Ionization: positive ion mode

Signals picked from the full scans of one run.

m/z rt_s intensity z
111.021 1104 2.1e1 -
210.931 1104 1.3e1 -
149.049 1104 1.0e1 -
334.875 1104 1.3e1 -
105.965 1104 3.7e0 -
100.513 1105 6.1e0 -
107.066 1105 3.0e0 -
107.967 1106 6.1e0 -
114.932 1106 4.1e0 -
158.969 1107 1.2e2 -
139.966 1107 3.9e1 -
159.972 1107 3.7e1 -
503.740 1107 2.0e0 -
128.959 1108 8.4e1 -
172.017 1108 6.1e0 -
139.037 1108 7.1e0 -
129.953 1108 4.4e0 -
598.649 1108 2.0e0 -
275.902 1109 1.0e1 -
137.966 1109 6.0e0 -
118.946 1109 3.1e1 -
141.743 1109 3.0e0 -
257.833 1109 3.0e0 -
165.456 1109 3.0e0 -
114.082 1110 7.1e0 -
138.972 1110 5.1e0 -
291.952 1110 2.0e0 -
111.977 1111 2.1e1 -
115.974 1111 1.6e1 -
126.947 1111 6.1e0 -
479.785 1111 4.1e0 -
410.819 1111 4.1e0 -
186.964 1111 4.4e1 -
145.940 1111 3.0e1 -
137.974 1111 4.9e0 -
427.753 1111 3.0e0 -
139.970 1112 2.5e1 -
180.978 1112 3.0e0 -
184.991 1112 8.1e0 -
130.970 1113 6.4e1 -
